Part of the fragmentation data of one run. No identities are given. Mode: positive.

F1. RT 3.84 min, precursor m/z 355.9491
46.0663,17 / 48.9556,17 / 50.9670,17 / 59.0630,17 / 81.9560,17 / 98.9844,34 / 100.9939,17 / 112.0650,17 / 125.0172,17 / 164.9037,17 / 256.9720,100 / 287.9133,51 / 314.9238,34 / 342.9343,69

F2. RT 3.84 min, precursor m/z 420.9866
87.9327,50 / 98.9690,50 / 112.1379,50 / 113.0072,50 / 127.0968,50 / 162.1129,50 / 173.8913,50 / 176.0925,50 / 178.0561,50 / 181.8605,50 / 228.9720,50 / 242.9420,50 / 256.9720,100 / 376.2811,100

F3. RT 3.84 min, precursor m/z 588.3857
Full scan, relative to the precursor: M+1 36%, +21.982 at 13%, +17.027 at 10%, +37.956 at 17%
116.0724,5 / 132.1318,5 / 141.8348,5 / 155.0135,14 / 216.1009,9 / 237.2368,5 / 248.7306,5 / 255.9771,5 / 311.2733,100 / 317.0698,9 / 465.3242,9 / 466.9657,9 / 535.2928,9 / 553.3157,9

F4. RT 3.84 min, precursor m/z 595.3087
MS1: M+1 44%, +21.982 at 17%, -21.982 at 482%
107.0841,10 / 241.2430,10 / 253.9620,10 / 272.7634,10 / 283.0338,20 / 311.2683,30 / 322.9071,10 / 341.0397,10 / 357.0921,10 / 360.9773,10 / 399.2875,10 / 415.2372,30 / 474.9809,20 / 595.3001,100

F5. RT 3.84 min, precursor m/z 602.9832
93.0633,33 / 122.9204,33 / 182.0937,33 / 285.3555,33 / 329.1877,33 / 357.2116,33 / 370.2183,33 / 413.7380,33 / 423.6647,33 / 470.9495,67 / 473.5027,33 / 479.9095,33 / 482.9932,100 / 542.9612,67

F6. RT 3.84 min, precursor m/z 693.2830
50.9670,33 / 144.1017,33 / 154.1817,33 / 182.1297,33 / 211.1404,33 / 333.1313,33 / 393.0051,67 / 409.1967,33 / 422.8320,33 / 441.0746,33 / 481.0216,33 / 513.2007,33 / 558.5412,67 / 572.9717,100

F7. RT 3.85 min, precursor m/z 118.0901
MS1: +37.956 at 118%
42.0350,4 / 42.9115,3 / 43.0313,3 / 43.9311,3 / 55.0561,8 / 56.0523,4 / 58.0671,100 / 59.0760,25 / 65.0393,4 / 74.0616,4 / 76.9348,4 / 91.0650,4 / 106.9998,4 / 118.0903,20

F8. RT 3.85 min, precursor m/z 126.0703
40.9946,50 / 42.0341,43 / 43.0341,43 / 44.0523,50 / 54.0327,50 / 58.0660,100 / 81.0488,100 / 82.0540,100 / 84.9964,50 / 95.0355,50 / 96.0547,50 / 109.0461,50 / 111.1460,50 / 113.0042,50

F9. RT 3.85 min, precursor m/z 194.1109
44.0551,50 / 51.9611,50 / 57.0351,50 / 58.0286,50 / 59.0511,50 / 83.0499,50 / 100.0710,50 / 103.0308,50 / 110.0626,50 / 112.9848,50 / 116.0845,50 / 124.0511,100 / 149.0459,100 / 151.1309,100

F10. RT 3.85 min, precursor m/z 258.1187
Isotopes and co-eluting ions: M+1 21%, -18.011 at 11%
54.9873,3 / 98.9788,70 / 109.0403,3 / 126.0691,100 / 155.0345,6

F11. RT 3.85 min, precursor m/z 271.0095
56.9672,14 / 98.9774,25 / 100.9925,34 / 126.0785,11 / 128.9876,59 / 134.0644,39 / 149.0819,11 / 150.0599,33 / 152.0740,100 / 175.0905,18 / 176.0999,52 / 198.9843,14 / 207.0841,14 / 219.0778,18

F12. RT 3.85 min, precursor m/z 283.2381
41.0396,11 / 55.0551,11 / 57.0690,11 / 70.9504,11 / 71.0854,11 / 79.0559,11 / 81.0501,11 / 98.9774,32 / 106.0685,21 / 134.0611,21 / 136.0635,100 / 144.0595,21 / 152.0740,42 / 176.0962,21

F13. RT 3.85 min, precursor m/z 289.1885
54.0544,25 / 60.0815,50 / 61.0110,25 / 100.0414,100 / 102.0418,25 / 110.0596,25 / 112.0575,50 / 112.9893,25 / 136.0602,50 / 146.9243,25 / 174.0822,50 / 178.8577,50 / 196.9496,50 / 198.9704,50

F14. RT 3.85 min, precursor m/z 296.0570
44.0514,10 / 45.9614,10 / 46.0653,100 / 57.0744,10 / 59.0511,10 / 87.0506,19 / 110.0036,10 / 132.0462,10 / 146.9174,10 / 147.9977,10 / 149.0305,29 / 183.0013,10 / 196.9792,10 / 223.9870,29

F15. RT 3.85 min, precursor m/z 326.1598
59.0533,2 / 70.0689,2 / 88.0513,2 / 98.9802,2 / 122.0650,2 / 122.9843,2 / 124.0558,2 / 132.0090,2 / 140.1494,5 / 144.8669,2 / 184.9514,2 / 186.8522,2 / 194.1080,100 / 194.9273,2

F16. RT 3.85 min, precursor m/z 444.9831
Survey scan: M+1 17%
59.0619,9 / 60.0608,9 / 73.0480,9 / 118.8659,9 / 156.9248,9 / 194.1119,27 / 199.0934,9 / 202.8548,9 / 224.0102,9 / 256.9764,9 / 312.9318,100 / 330.9495,18 / 354.9548,18 / 384.9671,18

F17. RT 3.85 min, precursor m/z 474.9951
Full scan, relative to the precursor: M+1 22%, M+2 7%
45.0362,17 / 52.0624,17 / 93.8813,17 / 114.0554,17 / 146.0364,17 / 186.8253,17 / 256.9787,35 / 270.9282,35 / 312.9417,52 / 330.9495,35 / 342.9447,100 / 354.9495,52 / 384.9560,35 / 414.9738,86

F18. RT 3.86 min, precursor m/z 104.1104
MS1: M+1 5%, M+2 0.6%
40.9092,4 / 43.0212,4 / 43.9097,3 / 44.0514,20 / 45.0343,44 / 46.0338,3 / 47.9976,3 / 49.0126,3 / 50.0382,3 / 50.9339,3 / 58.0660,100 / 59.0738,8 / 60.0837,95 / 104.1121,16

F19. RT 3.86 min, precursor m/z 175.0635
46.0663,7 / 57.8927,15 / 60.0859,7 / 70.0654,100 / 71.0463,7 / 71.9542,7 / 72.0818,22 / 77.0458,7 / 85.0871,7 / 88.0223,7 / 98.0609,22 / 98.9830,7 / 130.0689,30 / 132.0445,15

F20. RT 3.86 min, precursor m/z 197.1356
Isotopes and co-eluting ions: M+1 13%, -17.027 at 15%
55.0582,10 / 56.9629,16 / 70.0642,16 / 82.0667,59 / 86.0544,10 / 96.9964,10 / 110.0611,10 / 114.9577,10 / 125.0030,10 / 137.1131,10 / 142.9618,16 / 151.1274,100 / 152.0601,10 / 197.1331,21

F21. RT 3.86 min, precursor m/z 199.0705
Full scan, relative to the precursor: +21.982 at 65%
43.0184,21 / 54.9873,21 / 57.0330,14 / 57.9355,14 / 69.0351,51 / 71.0523,14 / 81.0400,14 / 98.9788,100 / 99.9838,14 / 112.9221,14 / 116.9507,14 / 126.9701,28 / 138.1022,14 / 181.1373,28

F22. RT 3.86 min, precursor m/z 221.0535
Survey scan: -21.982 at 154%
98.9774,100 / 102.9695,50 / 112.9280,50 / 125.9113,50 / 127.0857,50 / 131.0548,50 / 136.0652,43 / 146.0670,50 / 158.0942,50 / 168.0643,50 / 175.1017,50 / 186.0865,100 / 204.0877,50 / 216.0596,50

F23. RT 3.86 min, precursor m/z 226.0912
43.0212,10 / 58.9777,10 / 71.0629,10 / 84.0004,19 / 95.0615,29 / 96.0823,29 / 101.0109,19 / 102.9723,48 / 107.0550,29 / 110.0714,100 / 120.0640,19 / 134.0953,19 / 170.0946,29 / 180.0815,29

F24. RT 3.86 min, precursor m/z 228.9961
44.9287,20 / 52.9965,20 / 56.9682,40 / 66.0542,20 / 70.0630,60 / 86.1000,60 / 97.9913,40 / 98.9788,60 / 99.0879,20 / 99.9670,20 / 100.9953,20 / 116.0770,80 / 146.9192,100 / 183.1021,40

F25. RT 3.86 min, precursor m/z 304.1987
41.0333,13 / 46.0672,13 / 59.0490,13 / 69.0737,13 / 74.0616,100 / 85.0314,13 / 86.0987,93 / 104.9944,27 / 111.1193,27 / 113.0595,13 / 116.0724,13 / 130.9422,13 / 138.9574,27 / 191.1083,40

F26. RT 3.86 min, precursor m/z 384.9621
74.0398,50 / 81.9700,50 / 86.0987,50 / 211.1200,50 / 223.1318,50 / 236.9490,100 / 240.9680,50 / 252.9663,50 / 268.9471,50 / 294.9958,50 / 295.2179,50 / 297.6739,50 / 312.9392,100 / 325.0269,100

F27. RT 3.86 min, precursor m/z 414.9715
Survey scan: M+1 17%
83.0038,14 / 108.0885,14 / 137.0489,14 / 167.9350,14 / 195.1393,14 / 212.9167,14 / 214.9579,14 / 250.9586,14 / 252.9663,14 / 256.9787,100 / 270.9236,28 / 294.9886,28 / 338.9872,28 / 342.9473,28

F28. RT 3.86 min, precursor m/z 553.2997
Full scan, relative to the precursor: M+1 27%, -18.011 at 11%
81.0729,33 / 109.0271,33 / 121.1026,33 / 127.8934,33 / 135.1193,33 / 155.0170,100 / 172.7867,33 / 185.1139,33 / 237.2260,33 / 251.9771,33 / 274.0949,33 / 283.9566,33 / 285.2891,33 / 311.2634,100

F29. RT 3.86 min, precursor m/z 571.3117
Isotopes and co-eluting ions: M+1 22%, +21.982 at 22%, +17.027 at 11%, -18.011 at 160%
60.0075,13 / 98.9886,26 / 136.1767,13 / 140.9174,13 / 155.0240,13 / 159.0268,13 / 194.1041,13 / 237.2368,26 / 245.9104,13 / 265.7943,13 / 311.2708,100 / 317.0673,13 / 364.7923,13 / 450.9849,52

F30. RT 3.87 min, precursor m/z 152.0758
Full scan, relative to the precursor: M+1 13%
40.9434,6 / 69.9925,6 / 72.8979,6 / 87.9868,6 / 92.0534,11 / 106.0686,17 / 107.0754,100 / 108.0768,6 / 109.0550,6 / 110.0405,11 / 134.0661,17 / 135.0393,11 / 136.0455,6 / 152.0723,34

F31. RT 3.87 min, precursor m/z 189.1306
44.0523,40 / 56.9672,60 / 59.0512,20 / 69.0714,60 / 72.0902,20 / 73.0660,40 / 75.0567,40 / 84.0868,40 / 86.1026,60 / 87.0599,20 / 98.9816,100 / 106.0686,40 / 106.9649,60 / 107.0798,40

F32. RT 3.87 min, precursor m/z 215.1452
54.9842,21 / 56.9661,21 / 60.9617,10 / 72.9375,10 / 74.0955,10 / 74.9314,10 / 86.0153,10 / 89.0790,10 / 96.0011,21 / 98.9788,100 / 112.9251,31 / 113.9534,10 / 154.9383,41 / 172.9512,21

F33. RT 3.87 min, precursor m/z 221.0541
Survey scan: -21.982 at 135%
59.0501,67 / 62.9818,100 / 69.0352,33 / 70.0630,33 / 88.0237,33 / 98.9732,33 / 100.9671,67 / 102.9724,33 / 104.9915,33 / 123.0561,33 / 149.0305,33 / 158.0854,100 / 175.0646,33 / 204.1259,67

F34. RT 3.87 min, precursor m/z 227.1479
41.0387,50 / 43.0184,50 / 81.0704,50 / 84.0842,75 / 85.0029,50 / 86.0857,25 / 96.0410,25 / 98.9774,25 / 103.0066,50 / 111.0734,50 / 113.0013,50 / 126.0234,50 / 181.0844,50 / 227.1490,100

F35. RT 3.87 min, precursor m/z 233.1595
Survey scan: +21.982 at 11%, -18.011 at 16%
41.0297,8 / 47.0029,8 / 56.0492,25 / 57.0393,8 / 58.0639,8 / 68.9021,8 / 70.0654,17 / 74.0604,100 / 84.0468,25 / 85.0288,17 / 86.0987,33 / 99.9867,8 / 119.0867,17 / 146.0331,17

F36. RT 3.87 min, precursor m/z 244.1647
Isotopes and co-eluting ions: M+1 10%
60.0805,2 / 83.0513,14 / 85.0301,100 / 95.0273,3 / 101.0109,9 / 112.0531,44

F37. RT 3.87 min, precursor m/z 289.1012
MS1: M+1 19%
46.0634,20 / 55.0551,20 / 57.0362,20 / 72.0759,20 / 85.0327,100 / 98.9788,20 / 100.0443,40 / 101.0081,20 / 112.0561,20 / 128.9877,20 / 154.9348,40 / 168.0699,40 / 185.0509,40 / 289.1022,40

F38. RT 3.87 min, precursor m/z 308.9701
52.9903,10 / 59.0609,100 / 91.9550,10 / 97.9942,10 / 98.9774,30 / 101.0533,10 / 128.9877,10 / 141.9722,10 / 143.0089,20 / 170.0800,10 / 175.0609,20 / 182.9976,20 / 191.0345,20 / 194.9333,20

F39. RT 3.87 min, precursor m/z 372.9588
66.0474,9 / 91.1267,9 / 123.0654,9 / 126.8419,9 / 157.1080,9 / 163.1076,9 / 184.9534,100 / 202.9610,28 / 214.9621,18 / 218.9531,18 / 240.9463,18 / 256.9856,18 / 258.0907,18 / 290.9786,18

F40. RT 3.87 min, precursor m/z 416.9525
46.0644,50 / 122.0836,50 / 134.1149,100 / 194.1218,50 / 214.9559,50 / 227.2443,50 / 264.9564,50 / 272.8819,50 / 282.9180,100 / 296.9471,50 / 312.9319,50 / 323.8322,50 / 354.9073,50 / 362.9025,50

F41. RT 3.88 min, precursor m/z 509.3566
86.0779,20 / 184.0829,100 / 251.8701,40 / 258.1358,20 / 274.3045,20 / 347.0064,20 / 348.9201,20 / 388.9454,40 / 412.3871,20 / 422.4970,20 / 427.6575,20 / 445.3531,20 / 449.0025,20 / 451.1194,20

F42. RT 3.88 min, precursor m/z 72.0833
42.0350,67 / 43.0221,29 / 43.9078,29 / 44.0532,29 / 45.0702,29 / 47.0241,33 / 50.0551,29 / 51.9175,29 / 54.0235,29 / 54.9894,29 / 55.7896,29 / 56.0544,33 / 57.0585,33 / 72.0831,100

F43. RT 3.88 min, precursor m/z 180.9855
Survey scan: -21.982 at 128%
54.9863,7 / 71.9531,3 / 98.9788,100

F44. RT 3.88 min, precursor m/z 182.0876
54.9884,8 / 71.9519,4 / 82.9988,7 / 91.0583,4 / 98.9774,100 / 99.9796,23 / 111.0097,4 / 119.0484,2

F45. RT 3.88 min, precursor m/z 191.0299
56.0544,20 / 59.0490,40 / 61.0144,40 / 71.9531,20 / 83.0000,20 / 91.0570,40 / 97.0740,20 / 98.9830,100 / 99.9810,40 / 100.9841,20 / 104.0576,40 / 111.0053,20 / 118.0705,40 / 148.1141,60

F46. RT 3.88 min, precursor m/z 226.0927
56.9672,13 / 83.0026,13 / 83.9991,20 / 93.0444,13 / 96.0823,13 / 102.0163,13 / 102.9709,33 / 107.0492,13 / 110.0715,100 / 112.0070,13 / 120.0595,13 / 148.1141,13 / 170.0855,13 / 180.0816,13

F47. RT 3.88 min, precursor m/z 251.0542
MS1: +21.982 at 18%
56.0471,5 / 59.0533,9 / 61.0122,5 / 68.9675,5 / 71.0286,5 / 79.0521,9 / 82.9808,9 / 98.9760,82 / 128.9925,9 / 131.0082,18 / 160.9449,9 / 191.0345,14 / 196.9733,39 / 223.9808,100

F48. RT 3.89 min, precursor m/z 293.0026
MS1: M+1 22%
57.0733,11 / 84.0365,11 / 98.9788,100 / 101.0632,11 / 108.8907,11 / 122.0759,11 / 123.9088,11 / 135.0017,54 / 154.9366,11 / 156.8826,11 / 160.9502,22 / 184.9515,11 / 196.9457,11 / 211.0711,11

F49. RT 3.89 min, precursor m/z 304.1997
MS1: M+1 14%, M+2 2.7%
44.0495,16 / 56.9661,8 / 59.0479,8 / 69.0772,8 / 74.0665,16 / 86.0974,100 / 98.9816,16 / 111.1208,16 / 142.1279,24 / 187.1521,16 / 191.1025,16 / 218.9489,16 / 256.9720,24 / 286.0778,16

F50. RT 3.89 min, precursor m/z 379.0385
79.0446,18 / 84.0855,18 / 98.9774,36 / 123.1247,18 / 146.1010,18 / 175.9900,18 / 178.9574,18 / 194.9215,18 / 196.9497,18 / 200.0981,18 / 214.9374,18 / 217.0399,18 / 221.8846,18 / 256.9720,100

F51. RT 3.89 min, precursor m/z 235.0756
40.0179,50 / 46.0396,50 / 49.9994,50 / 56.8972,50 / 60.9606,100 / 63.0487,50 / 74.9265,50 / 81.0956,50 / 83.0013,100 / 98.9774,50 / 101.0631,50 / 111.0437,50 / 116.9599,50 / 131.9461,50

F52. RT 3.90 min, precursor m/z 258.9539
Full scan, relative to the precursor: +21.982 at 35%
45.9976,5 / 71.9530,5 / 98.9774,100 / 112.8967,5 / 116.9888,9 / 119.0866,5 / 126.0706,5 / 127.0747,14 / 140.0729,5 / 154.9348,5 / 155.0677,9 / 166.9258,5 / 176.0514,5 / 224.0986,9

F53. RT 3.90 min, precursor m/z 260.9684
55.9135,11 / 68.0439,11 / 72.0854,32 / 72.9459,11 / 75.9567,21 / 84.0249,11 / 86.9772,11 / 96.0451,11 / 98.9760,100 / 99.9810,32 / 102.9709,11 / 111.9534,11 / 112.1007,11 / 199.0596,21

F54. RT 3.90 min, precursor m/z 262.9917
67.9836,100 / 70.0654,75 / 78.9847,50 / 81.0564,25 / 98.9802,50 / 101.0151,25 / 102.9723,25 / 104.9958,25 / 109.1078,25 / 120.0856,50 / 143.0391,50 / 177.0000,50 / 222.0855,50 / 232.0830,50

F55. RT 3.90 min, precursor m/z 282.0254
63.0867,14 / 75.0287,14 / 87.0467,14 / 98.9746,100 / 118.0705,14 / 120.0902,14 / 136.0652,29 / 137.0473,14 / 139.1132,14 / 146.8885,14 / 150.9720,43 / 177.0037,29 / 221.1023,29 / 240.9986,29

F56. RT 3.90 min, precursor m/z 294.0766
45.0390,16 / 56.0502,16 / 56.9704,16 / 63.9019,16 / 67.9836,32 / 78.9822,16 / 100.9953,16 / 136.0439,32 / 147.0163,32 / 174.0285,47 / 176.0440,47 / 178.0561,32 / 204.0395,100 / 241.1710,32

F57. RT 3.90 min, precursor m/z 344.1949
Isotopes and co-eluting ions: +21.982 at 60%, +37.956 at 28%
55.0593,9 / 70.0677,19 / 72.0830,100 / 80.9489,9 / 88.0408,9 / 98.0637,9 / 98.9872,54 / 102.0574,19 / 116.0755,63 / 147.0180,19 / 240.9746,28 / 243.0012,19 / 253.9821,19 / 327.0926,28

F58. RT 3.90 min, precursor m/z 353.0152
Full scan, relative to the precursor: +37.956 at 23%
59.0609,34 / 94.0707,17 / 107.1088,17 / 115.8606,17 / 116.0739,17 / 120.0841,51 / 152.0428,17 / 166.0898,34 / 188.0606,34 / 198.9883,100 / 216.9964,34 / 220.9790,51 / 271.0115,34 / 292.9910,34

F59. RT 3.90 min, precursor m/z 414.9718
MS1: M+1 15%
73.0155,20 / 78.8735,20 / 80.8870,20 / 92.0291,20 / 111.1489,20 / 112.8444,20 / 120.0841,20 / 134.8499,20 / 179.9062,40 / 188.0587,20 / 251.0098,40 / 256.9720,100 / 280.0602,40 / 355.1508,40

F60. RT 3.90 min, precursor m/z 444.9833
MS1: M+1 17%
42.9493,20 / 116.0724,20 / 120.0948,20 / 121.0903,20 / 229.9044,20 / 247.2168,20 / 257.7272,20 / 266.2458,20 / 270.9074,20 / 286.0492,40 / 312.9368,100 / 330.9418,40 / 354.9390,40 / 384.9561,60

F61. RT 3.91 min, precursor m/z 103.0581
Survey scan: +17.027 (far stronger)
43.9563,3 / 50.0153,2 / 51.0262,26 / 53.0415,7 / 77.0421,100 / 103.0608,9

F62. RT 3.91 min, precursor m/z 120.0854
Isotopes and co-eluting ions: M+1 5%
51.0242,5 / 53.0394,8 / 65.0393,3 / 77.0408,100 / 91.0556,32 / 93.0715,4 / 102.0503,3 / 103.0579,81 / 105.0462,4 / 118.0659,2 / 120.0825,7

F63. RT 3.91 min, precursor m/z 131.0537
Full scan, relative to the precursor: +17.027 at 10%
41.0387,3 / 51.0222,7 / 53.0394,11 / 65.0382,3 / 77.0408,66 / 81.0374,3 / 91.0556,10 / 93.0715,3 / 102.0489,6 / 103.0565,100 / 105.0477,13 / 118.0705,4 / 120.0871,3

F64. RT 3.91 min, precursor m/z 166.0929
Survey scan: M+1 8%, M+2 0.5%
77.0408,7 / 79.0571,5 / 91.0569,4 / 93.0728,8 / 103.0579,53 / 120.0841,100

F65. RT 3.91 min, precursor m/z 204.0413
77.0408,5 / 79.0559,6 / 91.0569,4 / 93.0715,6 / 103.0579,36 / 120.0856,100

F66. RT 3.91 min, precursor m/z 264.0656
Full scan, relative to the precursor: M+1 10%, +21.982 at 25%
56.9661,35 / 65.9663,10 / 67.9824,100 / 81.9992,22 / 98.9774,44 / 145.0006,11 / 147.0180,43 / 158.0377,11 / 160.0493,29 / 174.0285,12 / 176.0440,39 / 186.0290,51 / 190.0238,45 / 204.0395,66

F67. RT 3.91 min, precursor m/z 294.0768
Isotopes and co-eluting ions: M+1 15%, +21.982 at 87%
56.9661,18 / 67.9824,27 / 98.9802,27 / 101.0646,18 / 147.0146,36 / 158.0377,18 / 172.0117,18 / 174.0248,18 / 176.0421,50 / 178.0617,18 / 186.0290,36 / 190.0257,54 / 204.0415,100 / 222.0562,18

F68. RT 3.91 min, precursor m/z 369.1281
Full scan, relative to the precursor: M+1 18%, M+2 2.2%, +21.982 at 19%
56.9651,5 / 67.9836,6 / 120.0856,4 / 147.0146,11 / 160.0457,5 / 176.0440,8 / 186.0290,9 / 190.0257,2 / 204.0395,100 / 222.0541,5 / 369.1294,6

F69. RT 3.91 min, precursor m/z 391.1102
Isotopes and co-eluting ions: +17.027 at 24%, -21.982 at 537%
56.9661,4 / 147.0146,7 / 149.0253,15 / 166.0934,6 / 176.0477,6 / 186.0252,7 / 190.0219,6 / 204.0435,37 / 222.0541,6 / 244.0363,13 / 299.0357,6 / 300.0525,19 / 369.1294,7 / 391.1074,100

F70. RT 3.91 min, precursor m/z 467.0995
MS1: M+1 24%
48.9162,4 / 84.0236,2 / 123.0264,2 / 140.0746,2 / 166.0952,2 / 243.0516,4 / 300.0525,4 / 302.0031,6 / 320.0346,8 / 375.0282,8 / 376.0467,20 / 391.1157,10 / 409.1428,4 / 467.0963,100

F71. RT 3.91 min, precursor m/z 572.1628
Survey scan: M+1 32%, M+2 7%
387.3089,1 / 388.0976,1 / 390.1046,1 / 407.0759,1 / 425.0891,1 / 467.0903,1 / 480.0974,1 / 481.1110,2 / 513.1052,1 / 570.3978,1 / 572.1646,100

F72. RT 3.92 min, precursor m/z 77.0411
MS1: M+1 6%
40.4119,50 / 41.9276,43 / 42.9272,43 / 44.9392,43 / 47.9325,43 / 48.9487,43 / 50.0164,50 / 50.8958,43 / 51.0273,100 / 57.3029,50 / 57.5191,43 / 57.6791,43 / 67.8076,50 / 73.5160,50

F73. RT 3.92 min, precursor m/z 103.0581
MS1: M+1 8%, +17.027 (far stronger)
50.0164,6 / 51.0243,42 / 53.0405,12 / 77.0409,100 / 103.0566,11

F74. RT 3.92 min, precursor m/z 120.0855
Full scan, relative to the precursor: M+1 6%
42.0341,2 / 51.0233,4 / 53.0405,7 / 65.0394,3 / 77.0409,100 / 91.0570,28 / 93.0702,3 / 102.0490,3 / 103.0580,79 / 105.0478,3 / 118.0675,3 / 120.0826,5

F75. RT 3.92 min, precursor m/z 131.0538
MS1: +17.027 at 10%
41.0424,2 / 50.0164,5 / 51.0243,5 / 53.0405,11 / 55.0197,2 / 65.0383,2 / 77.0397,63 / 81.0350,4 / 91.0557,21 / 102.0504,4 / 103.0566,100 / 105.0478,6 / 119.0745,3 / 120.0826,4

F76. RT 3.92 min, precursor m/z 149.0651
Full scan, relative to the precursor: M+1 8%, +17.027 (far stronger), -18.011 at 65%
51.0233,4 / 53.0405,7 / 64.0470,4 / 65.0405,35 / 67.0287,4 / 77.0409,92 / 79.0572,100 / 80.0286,7 / 91.0557,24 / 93.0716,31 / 100.0809,7 / 103.0551,86 / 105.0492,11 / 121.0316,18

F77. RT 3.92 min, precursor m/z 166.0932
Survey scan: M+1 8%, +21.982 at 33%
77.0409,12 / 79.0572,8 / 91.0570,6 / 93.0729,12 / 103.0580,79 / 120.0888,100

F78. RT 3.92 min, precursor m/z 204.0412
56.9662,18 / 65.9664,9 / 67.9813,44 / 81.9993,7 / 84.0456,7 / 91.0570,9 / 102.9738,9 / 115.0543,9 / 117.0618,7 / 118.0675,100 / 142.0727,9 / 143.0813,27 / 146.0688,18 / 190.0201,22

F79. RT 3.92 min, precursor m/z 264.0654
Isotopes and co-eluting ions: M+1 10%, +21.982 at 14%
56.9662,25 / 65.9687,5 / 67.9825,100 / 72.9640,5 / 81.9968,13 / 98.9789,49 / 147.0198,33 / 158.0325,6 / 160.0441,27 / 174.0305,10 / 176.0423,35 / 186.0292,37 / 190.0259,40 / 204.0397,55

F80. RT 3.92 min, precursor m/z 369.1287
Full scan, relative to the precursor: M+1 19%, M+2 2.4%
56.9662,5 / 67.9813,7 / 120.0811,4 / 147.0181,8 / 160.0458,5 / 160.9949,3 / 172.0137,2 / 174.0268,3 / 176.0441,8 / 186.0272,9 / 190.0259,3 / 204.0397,100 / 222.0522,6 / 369.1270,6

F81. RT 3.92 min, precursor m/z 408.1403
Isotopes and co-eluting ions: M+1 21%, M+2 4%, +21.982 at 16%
156.0161,3 / 184.0124,2 / 186.0234,4 / 199.0598,3 / 204.0377,23 / 243.0540,100 / 261.0660,5 / 363.1142,4 / 408.1374,4

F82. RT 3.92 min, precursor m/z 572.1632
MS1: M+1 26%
166.0863,1 / 197.0444,1 / 204.0417,1 / 243.0518,11 / 261.0638,2 / 277.0557,1 / 287.0176,1 / 340.2618,1 / 363.1169,1 / 388.0951,1 / 406.3450,1 / 480.0946,1 / 481.1021,2 / 572.1617,100

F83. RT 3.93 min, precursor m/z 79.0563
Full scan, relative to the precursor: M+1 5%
40.0037,11 / 44.9976,11 / 45.9319,11 / 46.5569,13 / 48.4515,13 / 50.0174,40 / 51.0263,66 / 52.0209,13 / 53.0405,13 / 54.9645,11 / 55.9409,11 / 57.0160,11 / 77.0409,100 / 79.0547,27

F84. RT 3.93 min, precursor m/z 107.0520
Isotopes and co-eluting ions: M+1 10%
41.0388,2 / 41.9904,2 / 48.0055,2 / 49.9886,2 / 51.0233,8 / 51.9135,2 / 53.0426,8 / 54.0648,2 / 77.0397,100 / 78.0507,3 / 79.0559,25 / 81.0413,3 / 87.8814,3 / 105.0449,3

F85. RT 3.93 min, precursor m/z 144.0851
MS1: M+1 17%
56.9662,9 / 58.9810,14 / 70.0666,9 / 77.0397,31 / 89.0406,9 / 91.0597,27 / 103.0580,14 / 104.0505,9 / 115.0573,52 / 116.0528,14 / 117.0709,66 / 127.0573,19 / 128.0493,14 / 144.0832,100

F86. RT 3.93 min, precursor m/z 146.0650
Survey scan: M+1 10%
59.0004,4 / 65.0394,9 / 72.0819,7 / 84.0868,4 / 90.0486,6 / 91.0557,100 / 115.0603,4 / 117.0618,32 / 118.0675,70 / 146.0654,6

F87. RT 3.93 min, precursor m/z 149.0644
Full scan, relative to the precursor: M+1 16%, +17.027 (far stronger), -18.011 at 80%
50.0194,3 / 51.0253,7 / 53.0405,10 / 65.0405,51 / 67.0287,7 / 77.0409,88 / 79.0547,55 / 91.0557,25 / 93.0729,18 / 103.0566,100 / 104.0534,7 / 105.0492,10 / 107.0537,7 / 121.0486,7

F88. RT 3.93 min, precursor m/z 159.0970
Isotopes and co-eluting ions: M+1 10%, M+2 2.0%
54.9863,6 / 71.9531,4 / 89.0419,4 / 91.0570,5 / 98.9789,19 / 105.0708,10 / 115.0558,78 / 116.0544,5 / 117.0603,87 / 130.0690,58 / 132.0834,100 / 140.0530,8 / 142.0710,26 / 159.0978,11

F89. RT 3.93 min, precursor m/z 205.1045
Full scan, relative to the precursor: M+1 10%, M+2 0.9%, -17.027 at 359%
91.0557,4 / 115.0573,7 / 117.0709,4 / 118.0691,100 / 130.0674,5 / 132.0850,15 / 142.0694,8 / 143.0762,13 / 144.0849,21 / 146.0654,76 / 159.0961,5 / 170.0654,8 / 188.0781,3

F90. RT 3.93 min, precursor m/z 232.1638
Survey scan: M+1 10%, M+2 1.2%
60.0827,3 / 85.0315,100

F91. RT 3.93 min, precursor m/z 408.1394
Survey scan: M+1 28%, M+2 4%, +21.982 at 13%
60.0805,4 / 85.0315,100 / 144.1068,2 / 156.0161,3 / 204.0377,9 / 243.0540,68 / 261.0638,5 / 363.1142,3

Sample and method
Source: Homo sapiens
Acquired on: ABI Sciex 6600 TripleTOF
Material: breast cancer cells
Strain: MCF-7
Genotype: YEATS7 knockdown
Run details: chromatography: Reversed phase; ACQUITY UPLC BEH Amide (100 x 2.1mm,1.7um)
Study: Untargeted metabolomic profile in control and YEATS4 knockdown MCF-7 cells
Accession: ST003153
